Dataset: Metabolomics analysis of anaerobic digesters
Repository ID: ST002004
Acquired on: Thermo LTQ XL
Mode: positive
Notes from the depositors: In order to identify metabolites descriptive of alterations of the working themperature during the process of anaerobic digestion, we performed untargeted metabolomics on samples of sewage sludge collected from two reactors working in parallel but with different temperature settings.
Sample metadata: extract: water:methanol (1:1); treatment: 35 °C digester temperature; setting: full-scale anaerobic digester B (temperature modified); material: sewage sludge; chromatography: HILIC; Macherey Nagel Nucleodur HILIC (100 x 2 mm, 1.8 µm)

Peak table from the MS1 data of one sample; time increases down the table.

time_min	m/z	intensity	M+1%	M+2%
8.74	286.099	1.6e4	-	-
8.74	286.129	1.4e4	-	-
8.74	576.282	1.4e4	-	-
8.74	98.975	1.2e4	-	-
8.74	568.296	1.1e4	-	-
8.74	269.101	9.2e3	-	-
8.74	303.031	8.7e3	-	-
8.75	555.353	7.1e4	67	-
8.75	520.327	1.1e4	-	-
8.75	130.097	9.8e3	-	-
8.75	164.099	9.4e3	-	-
8.77	519.324	5.6e4	57	-
8.77	529.789	2.6e4	-	-
8.78	590.810	9.6e3	-	-
8.80	318.202	1.5e4	-	-
8.80	499.384	1.4e4	-	-
8.80	542.796	1.2e4	-	-
8.81	588.832	1.4e4	-	-
8.84	74.096	2.3e5	-	-
8.84	541.839	2.5e4	-	-
8.84	598.296	1.5e4	-	-
8.84	612.321	1.2e4	-	-
8.84	643.905	1.2e4	-	-
8.84	571.220	1.1e4	-	-
8.84	590.310	1.1e4	-	-
8.84	158.153	9.2e3	-	-
8.85	577.365	6.1e4	57	-
8.85	551.802	2.2e4	80	-
8.85	254.157	1.7e4	-	-
8.85	100.112	8.8e3	-	-
8.87	587.830	3.4e4	54	-
8.87	601.856	8.7e3	-	-
8.88	130.159	3.6e5	-	-
8.88	217.154	3.3e4	-	-
8.88	153.032	2.3e4	-	-
8.88	532.332	1.7e4	-	-
8.88	60.057	9.5e3	-	-
8.90	599.379	7.5e4	16	-
8.90	325.073	3.1e4	-	-
8.90	133.105	1.8e4	-	-
